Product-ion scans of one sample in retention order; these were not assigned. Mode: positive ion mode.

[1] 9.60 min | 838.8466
m/z | Rel. Int.
:-: | :-:
430.9185 | 999
184.0722 | 981
226.9557 | 593
362.9248 | 486
431.9125 | 486
768.6009 | 455
695.6287 | 441
566.8931 | 428
294.9438 | 392
518.8983 | 348

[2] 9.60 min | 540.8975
m/z | Rel. Int.
:-: | :-:
200.9530 | 999
336.9380 | 779
226.9535 | 642
538.5965 | 489
265.9771 | 357
270.9824 | 357
499.2762 | 346
538.6276 | 340
134.9994 | 313
158.9644 | 291

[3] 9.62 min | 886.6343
m/z | Rel. Int.
:-: | :-:
886.6388 | 999
226.9477 | 224
884.5944 | 187
760.8495 | 177
613.0208 | 161
782.5598 | 161
411.8876 | 151
639.8677 | 144
712.8351 | 144
106.9540 | 137

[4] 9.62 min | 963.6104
m/z | Rel. Int.
:-: | :-:
226.9525 | 999
963.6104 | 972
683.3914 | 510
891.5690 | 448
441.2939 | 413
878.7500 | 386
705.2993 | 372
242.9411 | 365
200.9486 | 358
813.7692 | 358

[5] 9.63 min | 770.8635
m/z | Rel. Int.
:-: | :-:
184.0757 | 999
226.9535 | 822
362.9316 | 409
731.5024 | 327
120.9659 | 273
430.9222 | 267
294.9404 | 211
164.0078 | 198
768.6118 | 172
633.5427 | 164

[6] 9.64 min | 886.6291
m/z | Rel. Int.
:-: | :-:
886.6259 | 999
680.7961 | 551
362.9407 | 543
819.5283 | 492
816.6132 | 433
475.9552 | 419
581.7751 | 419
90.9795 | 397
602.8478 | 397
620.8359 | 375

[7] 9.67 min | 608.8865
m/z | Rel. Int.
:-: | :-:
200.9537 | 999
336.9335 | 396
226.9657 | 223
158.9682 | 204
421.8590 | 201
201.9712 | 198
226.9885 | 192
310.3111 | 186
590.6605 | 182
129.9885 | 173

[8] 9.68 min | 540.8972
m/z | Rel. Int.
:-: | :-:
200.9534 | 999
336.9328 | 385
270.9829 | 183
500.8784 | 156
226.9528 | 154
339.1599 | 140
509.3543 | 131
539.3024 | 128
135.0035 | 124
195.1762 | 124

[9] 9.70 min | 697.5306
m/z | Rel. Int.
:-: | :-:
638.4612 | 999
226.9535 | 508
697.5275 | 508
90.9757 | 352
293.1897 | 352
336.0444 | 352
515.4684 | 329
216.9289 | 323
665.4354 | 323
379.9218 | 318

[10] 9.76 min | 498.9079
m/z | Rel. Int.
:-: | :-:
158.9669 | 999
226.9537 | 764
90.9788 | 153
162.0497 | 141
221.1556 | 129
322.8626 | 121
496.5349 | 119
496.5619 | 119
349.8795 | 115
430.8419 | 113

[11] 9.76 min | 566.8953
m/z | Rel. Int.
:-: | :-:
226.9536 | 999
158.9662 | 633
508.3173 | 108
227.9671 | 107
338.8484 | 97
564.4475 | 96
135.0047 | 90
510.5768 | 83
371.1786 | 82
441.3065 | 79

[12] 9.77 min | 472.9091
m/z | Rel. Int.
:-: | :-:
135.0009 | 999
200.9542 | 999
345.1974 | 615
197.0826 | 595
311.3005 | 585
239.1284 | 575
198.9955 | 514
452.4128 | 514
471.3400 | 464
330.8913 | 454

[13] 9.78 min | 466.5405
m/z | Rel. Int.
:-: | :-:
466.5405 | 999
242.2854 | 33
346.8670 | 15
318.0150 | 14
180.9592 | 13
257.8894 | 13
243.2888 | 13
213.0304 | 12
235.0924 | 12
222.9112 | 12

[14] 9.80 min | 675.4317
m/z | Rel. Int.
:-: | :-:
675.4323 | 999
184.0767 | 164
200.9558 | 115
226.9564 | 97
336.9342 | 56
124.9995 | 34
642.4277 | 33
673.4218 | 32
184.1672 | 30
399.8834 | 27

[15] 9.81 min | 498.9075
m/z | Rel. Int.
:-: | :-:
158.9666 | 999
226.9542 | 801
497.2815 | 186
390.8650 | 169
230.9395 | 141
356.4320 | 120
162.9477 | 112
286.2993 | 106
140.0740 | 104
217.0784 | 104

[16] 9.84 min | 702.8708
m/z | Rel. Int.
:-: | :-:
264.2729 | 999
226.9552 | 980
362.9310 | 347
158.9653 | 333
265.2758 | 290
339.2896 | 261
520.5124 | 225
521.5278 | 190
502.5030 | 174
227.9559 | 149

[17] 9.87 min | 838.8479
m/z | Rel. Int.
:-: | :-:
430.9219 | 999
226.9531 | 606
498.9084 | 538
184.0740 | 478
362.9329 | 345
294.9550 | 333
836.6297 | 297
158.9685 | 277
640.8246 | 269
570.8773 | 261

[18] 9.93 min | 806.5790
m/z | Rel. Int.
:-: | :-:
806.5882 | 999
747.5036 | 516
226.9517 | 463
466.5417 | 435
146.9828 | 357
120.9674 | 276
101.0704 | 272
497.8009 | 268
361.2768 | 264
623.5062 | 260

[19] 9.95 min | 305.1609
m/z | Rel. Int.
:-: | :-:
305.1614 | 999
212.2427 | 545
247.1375 | 433
177.0319 | 384
213.2398 | 363
303.1796 | 328
215.1299 | 251

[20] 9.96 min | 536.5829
m/z | Rel. Int.
:-: | :-:
536.5821 | 999
200.9506 | 172
129.9886 | 120
265.9713 | 118
123.0999 | 116
197.9749 | 116
265.2926 | 112
377.3775 | 110
340.3705 | 108
263.1349 | 106

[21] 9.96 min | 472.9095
m/z | Rel. Int.
:-: | :-:
200.9543 | 999
135.0058 | 466
336.9354 | 360
270.9815 | 229
471.2721 | 229
226.9672 | 210
201.9539 | 207
267.9476 | 199
265.9641 | 188
413.2661 | 184

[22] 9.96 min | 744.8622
m/z | Rel. Int.
:-: | :-:
184.0747 | 999
336.9299 | 450
226.9562 | 389
265.9673 | 389
200.9568 | 301
605.5551 | 246
270.9844 | 229
158.9635 | 221
741.6139 | 193
499.4363 | 179

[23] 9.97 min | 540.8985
m/z | Rel. Int.
:-: | :-:
200.9543 | 999
226.9551 | 157
341.0795 | 152
365.8719 | 149
270.9793 | 139
129.9849 | 136
279.1251 | 136
158.9631 | 131
206.0532 | 131
173.0586 | 124

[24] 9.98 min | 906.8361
m/z | Rel. Int.
:-: | :-:
226.9547 | 999
430.9167 | 975
362.9189 | 799
566.8911 | 799
158.9671 | 719
498.9056 | 719
749.2670 | 711
636.7754 | 519
355.3019 | 456
746.4315 | 431

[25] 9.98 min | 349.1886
m/z | Rel. Int.
:-: | :-:
347.3379 | 999
344.1813 | 920
142.9576 | 602
210.9499 | 587
334.1499 | 571

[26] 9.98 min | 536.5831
m/z | Rel. Int.
:-: | :-:
536.5836 | 999
197.9710 | 196
499.9390 | 193
352.9276 | 175
408.8116 | 169
226.9550 | 166
289.1519 | 166
196.0084 | 155
408.6747 | 155
469.2492 | 152

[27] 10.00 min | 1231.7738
m/z | Rel. Int.
:-: | :-:
1231.7836 | 999
1149.3975 | 500
826.3528 | 468
439.1977 | 375
769.5974 | 375
838.3702 | 359
785.8367 | 328
874.5781 | 328
1178.6277 | 320
957.6969 | 312

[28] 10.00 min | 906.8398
m/z | Rel. Int.
:-: | :-:
430.9146 | 999
200.9543 | 447
498.9058 | 411
499.9138 | 402
226.9515 | 380
362.9286 | 327
566.8933 | 300
824.7231 | 283
767.5284 | 265
788.6902 | 256

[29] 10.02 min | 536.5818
m/z | Rel. Int.
:-: | :-:
536.5845 | 999
226.9550 | 205
265.9654 | 203
308.6865 | 191
380.3253 | 168
369.1990 | 152
201.0925 | 136
254.9448 | 136
270.3245 | 136
534.8546 | 131

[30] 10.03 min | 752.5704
m/z | Rel. Int.
:-: | :-:
361.2797 | 999
392.2962 | 668
709.3894 | 616
226.9623 | 537
200.9562 | 430
120.9696 | 401
711.3803 | 401
281.9518 | 373
362.2872 | 364
611.5472 | 360

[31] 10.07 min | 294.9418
m/z | Rel. Int.
:-: | :-:
158.9650 | 999
289.2128 | 423
293.1795 | 406

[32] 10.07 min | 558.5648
m/z | Rel. Int.
:-: | :-:
558.5601 | 999
158.9660 | 697
226.9572 | 409
222.9171 | 364
200.9578 | 342
242.9318 | 306
218.9290 | 284
330.9032 | 271
285.0816 | 262
347.2897 | 258

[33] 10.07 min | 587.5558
m/z | Rel. Int.
:-: | :-:
587.5526 | 999
445.2661 | 204
461.3759 | 188
421.1889 | 185
146.9784 | 161
336.9309 | 158
569.4136 | 153
226.9616 | 150
238.9314 | 150
460.3932 | 150

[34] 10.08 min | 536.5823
m/z | Rel. Int.
:-: | :-:
536.5764 | 999
158.9685 | 265
129.9894 | 247
265.9627 | 230
493.3572 | 197
197.9719 | 137
240.9198 | 137
171.0511 | 130
254.1129 | 130
443.2443 | 130

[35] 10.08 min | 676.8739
m/z | Rel. Int.
:-: | :-:
200.9559 | 999
336.9391 | 799
226.9522 | 487
270.9808 | 311
634.4473 | 279
150.1304 | 240
430.9122 | 240
134.9998 | 222
512.3862 | 218
403.1655 | 215

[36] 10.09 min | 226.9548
m/z | Rel. Int.
:-: | :-:
166.0656 | 999
210.1096 | 544
211.1212 | 464
114.1302 | 419
209.1012 | 419
142.0643 | 366

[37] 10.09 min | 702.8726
m/z | Rel. Int.
:-: | :-:
226.9533 | 999
339.2945 | 358
340.2984 | 251
362.9316 | 157
158.9662 | 146
522.5358 | 143
294.9450 | 140
184.0761 | 91
123.1164 | 89
227.9551 | 88

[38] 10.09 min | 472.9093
m/z | Rel. Int.
:-: | :-:
135.0021 | 999
200.9569 | 916
330.9019 | 620
278.9854 | 564
129.9937 | 537
172.1226 | 518
132.9912 | 481
224.9751 | 481
416.8828 | 481
471.3467 | 426

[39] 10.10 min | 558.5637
m/z | Rel. Int.
:-: | :-:
558.5634 | 999
256.1283 | 425
240.9273 | 393
216.9289 | 362
330.8969 | 362
308.9124 | 356
241.9186 | 350
226.9497 | 343
555.8796 | 343
158.9635 | 325

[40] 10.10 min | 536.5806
m/z | Rel. Int.
:-: | :-:
536.5826 | 999
129.9895 | 637
265.9688 | 200
230.9456 | 192
159.9688 | 183
321.1352 | 174
226.9561 | 171
284.3017 | 168
447.3810 | 168
505.3244 | 168

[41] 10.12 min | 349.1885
m/z | Rel. Int.
:-: | :-:
349.1837 | 999
174.0129 | 458
199.1331 | 392
290.1647 | 383
129.9903 | 373
221.8517 | 308

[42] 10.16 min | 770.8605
m/z | Rel. Int.
:-: | :-:
226.9533 | 999
184.0753 | 960
362.9322 | 599
768.6010 | 398
430.9240 | 386
185.0755 | 194
294.9466 | 176
711.5126 | 163
158.9636 | 159
767.5756 | 157

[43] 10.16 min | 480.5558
m/z | Rel. Int.
:-: | :-:
480.5568 | 999
413.2296 | 122
160.1350 | 94
164.9353 | 84
341.1603 | 84
404.8015 | 80
421.2420 | 78
228.2707 | 73
350.9749 | 72
298.9289 | 67

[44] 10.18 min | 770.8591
m/z | Rel. Int.
:-: | :-:
226.9542 | 999
184.0743 | 947
703.4604 | 447
362.9283 | 289
227.9560 | 271
195.0059 | 228
294.9442 | 197
430.9263 | 197
768.6086 | 182
710.5468 | 165

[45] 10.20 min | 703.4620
m/z | Rel. Int.
:-: | :-:
703.4628 | 999
226.9551 | 652
339.2944 | 301
294.9474 | 119
362.9301 | 97
158.9637 | 81
184.0748 | 71
430.9221 | 70
364.2668 | 61
313.2665 | 53

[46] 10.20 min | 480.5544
m/z | Rel. Int.
:-: | :-:
480.5573 | 999
109.0304 | 63
276.9448 | 59
332.9033 | 55
270.3183 | 54
165.0478 | 52
240.2684 | 51
450.8521 | 51
242.9163 | 50
263.9071 | 49

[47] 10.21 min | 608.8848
m/z | Rel. Int.
:-: | :-:
200.9541 | 999
135.0024 | 262
337.9222 | 236
606.4327 | 173
331.1662 | 169
555.0212 | 169
338.0795 | 145
269.3078 | 138
268.0048 | 134
175.1304 | 132

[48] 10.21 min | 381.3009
m/z | Rel. Int.
:-: | :-:
175.0348 | 999
158.1616 | 560
158.9660 | 406
107.9669 | 300
129.9835 | 260
379.1967 | 244
195.9304 | 49
320.8535 | 49

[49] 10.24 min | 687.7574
m/z | Rel. Int.
:-: | :-:
226.9533 | 999
667.2601 | 810
158.9659 | 692
335.1766 | 646
430.9070 | 614
385.2158 | 542
669.2267 | 464
620.4145 | 418
243.1738 | 392
667.2330 | 392

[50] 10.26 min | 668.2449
m/z | Rel. Int.
:-: | :-:
498.0229 | 999
226.9554 | 711
430.9112 | 633
668.2465 | 542
261.0632 | 443
634.9286 | 429
334.2009 | 422
158.9670 | 415
265.9713 | 401
534.4266 | 401

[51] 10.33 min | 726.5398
m/z | Rel. Int.
:-: | :-:
119.0864 | 999
681.4855 | 553
129.0576 | 427
164.0121 | 411
120.0894 | 355
723.4207 | 302
386.2437 | 280
413.3412 | 278
133.0647 | 267
226.9514 | 248

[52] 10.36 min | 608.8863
m/z | Rel. Int.
:-: | :-:
200.9544 | 999
282.3188 | 819
135.0057 | 725
606.3867 | 447
226.9566 | 384
336.9289 | 364
464.5204 | 298
208.9515 | 286
497.3681 | 270
266.9723 | 259

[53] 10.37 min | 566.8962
m/z | Rel. Int.
:-: | :-:
226.9543 | 999
158.9658 | 574
497.3644 | 142
294.9415 | 106
310.3181 | 97
565.3463 | 92
228.9568 | 82
129.9903 | 75
200.9515 | 71
360.1917 | 71

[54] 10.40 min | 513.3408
m/z | Rel. Int.
:-: | :-:
158.9660 | 999
510.5727 | 873
171.9842 | 548
511.5655 | 511
243.9522 | 496
175.9513 | 481
251.0953 | 481
511.3208 | 444
254.2906 | 422
482.3110 | 414

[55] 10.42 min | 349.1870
m/z | Rel. Int.
:-: | :-:
349.1885 | 999
332.2209 | 152
306.1497 | 146
129.9858 | 77
203.1240 | 56

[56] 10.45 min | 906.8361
m/z | Rel. Int.
:-: | :-:
430.9221 | 999
498.9113 | 959
226.9542 | 831
362.9378 | 816
294.9473 | 400
164.0114 | 386
571.8524 | 371
692.3205 | 346
227.9641 | 326
698.2925 | 326

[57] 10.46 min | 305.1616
m/z | Rel. Int.
:-: | :-:
212.2376 | 999
305.1622 | 856
56.0452 | 382
91.0538 | 325
291.1758 | 251
289.1756 | 171
91.0707 | 97
239.0176 | 91
293.8205 | 74

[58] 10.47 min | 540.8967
m/z | Rel. Int.
:-: | :-:
200.9575 | 999
135.0036 | 629
227.0365 | 238
283.3235 | 238
133.9823 | 234
492.5706 | 231
339.0133 | 220
243.9503 | 209
265.9692 | 201
90.0536 | 190

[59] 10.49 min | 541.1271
m/z | Rel. Int.
:-: | :-:
200.9544 | 999
541.1286 | 933
135.0049 | 444
158.9652 | 226
129.9880 | 195
327.1979 | 186
221.9732 | 175
539.3793 | 172
390.8532 | 166
471.0702 | 163

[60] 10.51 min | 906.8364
m/z | Rel. Int.
:-: | :-:
226.9547 | 999
362.9317 | 895
430.9167 | 711
294.9377 | 641
498.9065 | 626
566.8969 | 497
768.6150 | 363
431.9343 | 358
325.1851 | 338
824.2374 | 338

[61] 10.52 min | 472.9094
m/z | Rel. Int.
:-: | :-:
200.9549 | 999
471.3396 | 651
172.1173 | 486
158.9686 | 417
273.1820 | 312
174.1179 | 257
135.0038 | 247
197.9749 | 243
226.9586 | 243
407.1233 | 220

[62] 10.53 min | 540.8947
m/z | Rel. Int.
:-: | :-:
200.9548 | 999
270.9782 | 312
265.9622 | 287
158.9711 | 225
135.0069 | 197
503.0141 | 190
497.2904 | 181
405.2741 | 172
201.9543 | 169
186.9187 | 165

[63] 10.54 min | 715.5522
m/z | Rel. Int.
:-: | :-:
647.5662 | 999
648.5652 | 625
226.9567 | 528
713.5207 | 344
184.0781 | 317
649.5820 | 267
701.8363 | 220
242.9375 | 200
556.8449 | 190
557.8380 | 190

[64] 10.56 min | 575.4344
m/z | Rel. Int.
:-: | :-:
575.4332 | 999
463.3094 | 260
573.4431 | 175
352.1802 | 153
351.1815 | 122
572.4761 | 122
161.0202 | 108
129.9858 | 103
158.9629 | 102
232.9035 | 102

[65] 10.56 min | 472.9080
m/z | Rel. Int.
:-: | :-:
135.0049 | 999
172.1159 | 722
129.9907 | 528
471.3312 | 459
116.0560 | 396
226.9572 | 390
132.9795 | 371
322.1703 | 364
209.0870 | 346
237.1321 | 339

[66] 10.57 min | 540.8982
m/z | Rel. Int.
:-: | :-:
200.9537 | 999
135.0034 | 390
158.9684 | 249
226.9556 | 202
521.1948 | 151
537.5828 | 151
375.2387 | 146
235.1290 | 134
283.1226 | 134
180.9913 | 132

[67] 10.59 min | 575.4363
m/z | Rel. Int.
:-: | :-:
575.4325 | 999
463.3069 | 569
209.0848 | 457
226.9536 | 434
375.9329 | 325
573.4044 | 325
181.0877 | 290
191.0334 | 244
195.1039 | 244
457.2812 | 244

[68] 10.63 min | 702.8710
m/z | Rel. Int.
:-: | :-:
226.9542 | 999
362.9308 | 233
339.2950 | 146
158.9647 | 130
227.9621 | 112
425.2545 | 87
381.1836 | 84
184.0830 | 82
294.9444 | 79
602.0475 | 73

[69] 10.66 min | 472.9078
m/z | Rel. Int.
:-: | :-:
200.9556 | 999
135.0027 | 651
158.9653 | 644
226.9520 | 522
341.1603 | 400
348.9161 | 393
197.9693 | 354
338.2625 | 354
471.3609 | 329
129.9883 | 322

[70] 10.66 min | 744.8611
m/z | Rel. Int.
:-: | :-:
336.9282 | 999
226.9605 | 679
270.9784 | 644
158.9652 | 579
200.9543 | 504
265.9622 | 500
404.9149 | 460
135.0834 | 329
124.9929 | 311
742.5723 | 307

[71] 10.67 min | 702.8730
m/z | Rel. Int.
:-: | :-:
226.9544 | 999
362.9315 | 347
339.2888 | 268
294.9370 | 175
184.0727 | 171
158.9674 | 137
430.9258 | 108
363.9417 | 99
431.9146 | 85
364.9209 | 73

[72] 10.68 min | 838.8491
m/z | Rel. Int.
:-: | :-:
226.9568 | 999
362.9315 | 806
430.9204 | 725
294.9460 | 156
658.9825 | 123
769.0013 | 119
498.8405 | 111
513.9415 | 107
563.2424 | 104
771.5807 | 104

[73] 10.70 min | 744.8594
m/z | Rel. Int.
:-: | :-:
404.9188 | 999
226.9547 | 710
540.8893 | 560
469.9402 | 490
472.9130 | 458
362.9352 | 453
474.9365 | 425
265.9639 | 294
268.9617 | 294
363.9331 | 280

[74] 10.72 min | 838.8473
m/z | Rel. Int.
:-: | :-:
226.9548 | 999
430.9220 | 953
362.9294 | 377
498.9105 | 228
158.9626 | 159
595.8959 | 127
432.9389 | 125
476.3852 | 125
506.3629 | 121
634.8835 | 121

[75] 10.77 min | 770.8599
m/z | Rel. Int.
:-: | :-:
226.9553 | 999
362.9333 | 668
184.0769 | 375
294.9418 | 355
413.2863 | 254
498.9158 | 168
629.5442 | 141
364.9456 | 127
198.9590 | 125
120.9608 | 123

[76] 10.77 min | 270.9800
m/z | Rel. Int.
:-: | :-:
135.0045 | 999
242.2406 | 376
155.8574 | 348

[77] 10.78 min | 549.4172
m/z | Rel. Int.
:-: | :-:
271.1934 | 999
439.3882 | 813
299.2272 | 796
383.3275 | 584
226.9544 | 559
158.9761 | 550
349.2265 | 508
208.9458 | 483
276.9334 | 483
122.9476 | 474

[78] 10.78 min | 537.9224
m/z | Rel. Int.
:-: | :-:
200.9525 | 999
226.9532 | 929
282.3161 | 552
197.9785 | 517
192.0663 | 500
129.9904 | 482
158.9736 | 482
276.9448 | 473
420.8522 | 473
457.0173 | 456

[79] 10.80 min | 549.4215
m/z | Rel. Int.
:-: | :-:
549.4232 | 999
271.1997 | 500
417.3055 | 464
262.1190 | 410
200.9515 | 392
226.9498 | 375
216.9260 | 345
303.8523 | 345
147.9596 | 339
197.0770 | 339

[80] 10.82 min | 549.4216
m/z | Rel. Int.
:-: | :-:
549.4196 | 999
197.0435 | 590
242.9349 | 518
293.1926 | 509
383.3509 | 509
440.3802 | 472
324.0412 | 463
357.2892 | 454
546.4138 | 454
517.2314 | 436

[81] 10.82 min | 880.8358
m/z | Rel. Int.
:-: | :-:
226.9553 | 999
404.9155 | 689
540.9018 | 561
158.9635 | 543
610.8989 | 514
746.5198 | 467
474.9701 | 450
336.9317 | 444
864.8120 | 444
472.9080 | 427

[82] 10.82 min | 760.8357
m/z | Rel. Int.
:-: | :-:
184.0755 | 999
226.9513 | 748
200.9565 | 655
158.9630 | 425
430.9189 | 360
352.9042 | 328
183.0847 | 251
489.0302 | 251
433.9043 | 243
284.1180 | 239

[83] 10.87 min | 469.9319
m/z | Rel. Int.
:-: | :-:
129.9891 | 999
200.9520 | 810
197.9777 | 383
197.0212 | 361
313.1200 | 333
210.0808 | 305
159.9688 | 283
90.9719 | 278
265.9715 | 250
405.3222 | 250

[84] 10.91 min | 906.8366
m/z | Rel. Int.
:-: | :-:
362.9310 | 999
226.9560 | 590
498.8980 | 500
430.9214 | 487
566.8998 | 360
230.2565 | 197
363.9268 | 197
101.0564 | 182
762.8270 | 182
699.1395 | 176

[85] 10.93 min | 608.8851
m/z | Rel. Int.
:-: | :-:
200.9548 | 999
282.3160 | 284
265.9625 | 243
158.9650 | 237
336.9300 | 222
226.9520 | 205
135.0059 | 190
268.9597 | 184
521.5947 | 184
132.9912 | 166

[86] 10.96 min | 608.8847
m/z | Rel. Int.
:-: | :-:
200.9536 | 999
226.9540 | 583
265.9650 | 367
270.9759 | 349
158.9685 | 334
282.3147 | 278
336.9293 | 235
135.0070 | 229
255.0624 | 191
159.9638 | 178

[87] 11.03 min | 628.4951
m/z | Rel. Int.
:-: | :-:
560.5114 | 999
561.5114 | 579
226.9547 | 195
312.3056 | 116
134.9997 | 114
405.0298 | 112
217.9285 | 107
324.2060 | 102
158.9664 | 97
598.8094 | 97

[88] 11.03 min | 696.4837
m/z | Rel. Int.
:-: | :-:
560.5140 | 999
226.9530 | 538
270.9801 | 498
561.5105 | 369
158.9660 | 253
362.9381 | 232
216.9230 | 214
200.9560 | 206
354.9060 | 198
298.9289 | 179

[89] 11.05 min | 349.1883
m/z | Rel. Int.
:-: | :-:
349.1865 | 999
347.2563 | 263
91.0536 | 223
254.0717 | 200
347.3120 | 150
149.1215 | 141
327.0611 | 136
152.0668 | 123
165.0529 | 27

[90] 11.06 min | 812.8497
m/z | Rel. Int.
:-: | :-:
150.1278 | 999
226.9540 | 864
151.1291 | 441
184.0754 | 370
336.9316 | 354
472.9073 | 268
404.9212 | 255
134.0952 | 251
362.9313 | 229
746.4968 | 229

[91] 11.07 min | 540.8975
m/z | Rel. Int.
:-: | :-:
200.9547 | 999
135.0055 | 570
226.9509 | 372
264.2724 | 284
129.9896 | 267
282.2794 | 207
158.9695 | 188
339.1635 | 165
229.0802 | 153
198.9590 | 148

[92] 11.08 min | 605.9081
m/z | Rel. Int.
:-: | :-:
200.9530 | 999
226.9530 | 535
265.9697 | 525
336.9366 | 289
520.5888 | 233
268.9555 | 160
262.2575 | 152
151.1308 | 147
284.2992 | 142
315.0125 | 140

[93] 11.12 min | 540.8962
m/z | Rel. Int.
:-: | :-:
200.9553 | 999
266.9679 | 411
135.0067 | 401
226.9544 | 359
440.1825 | 239
376.8905 | 218
518.8258 | 193
197.9810 | 190
254.0019 | 190
265.2635 | 179

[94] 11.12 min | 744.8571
m/z | Rel. Int.
:-: | :-:
472.9070 | 999
469.9351 | 717
540.8983 | 705
158.9673 | 688
474.9543 | 658
336.9288 | 646
226.9527 | 629
404.9200 | 488
608.8961 | 464
404.9537 | 441

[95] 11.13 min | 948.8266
m/z | Rel. Int.
:-: | :-:
226.9546 | 999
474.9544 | 377
605.8929 | 368
540.8958 | 352
472.9121 | 324
265.9654 | 305
404.9203 | 305
135.0070 | 273
498.9109 | 251
158.9675 | 217

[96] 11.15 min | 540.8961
m/z | Rel. Int.
:-: | :-:
200.9533 | 999
226.9537 | 508
135.0047 | 427
158.9642 | 381
270.9828 | 372
129.9874 | 327
201.9571 | 223
237.1444 | 210
197.9805 | 191
353.8779 | 191

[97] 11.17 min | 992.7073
m/z | Rel. Int.
:-: | :-:
992.7034 | 999
226.9554 | 878
430.9193 | 629
242.9287 | 555
651.8807 | 460
514.9003 | 444
874.7547 | 338
823.8032 | 312
270.9727 | 307
294.9515 | 296

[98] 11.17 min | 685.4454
m/z | Rel. Int.
:-: | :-:
685.4478 | 999
226.9492 | 414
619.5384 | 337
441.0515 | 322
336.9315 | 269
295.1558 | 241
683.5803 | 213
541.0306 | 209
201.9514 | 205
210.0519 | 202

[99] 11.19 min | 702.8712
m/z | Rel. Int.
:-: | :-:
226.9540 | 999
362.9300 | 256
339.2956 | 174
158.9659 | 137
430.9175 | 133
163.1485 | 55
294.9440 | 49
211.0974 | 47
701.3356 | 46
227.9563 | 43

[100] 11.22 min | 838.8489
m/z | Rel. Int.
:-: | :-:
430.9173 | 999
226.9545 | 950
362.9318 | 908
173.0803 | 538
294.9439 | 489
431.9225 | 333
498.9057 | 265
175.1242 | 198
431.5032 | 168
176.1459 | 156

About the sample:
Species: Homo sapiens
MS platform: maXis
Preparation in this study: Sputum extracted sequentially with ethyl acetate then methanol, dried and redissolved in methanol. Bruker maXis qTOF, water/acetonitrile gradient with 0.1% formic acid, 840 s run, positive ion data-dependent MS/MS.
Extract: ethyl acetate then methanol
Material: sputum
Clinical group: cystic fibrosis
Method: Bruker maXis qTOF, positive mode, LC-MS/MS
Study: CF Sputum Samples Exacerbation Longitudinal
Accession: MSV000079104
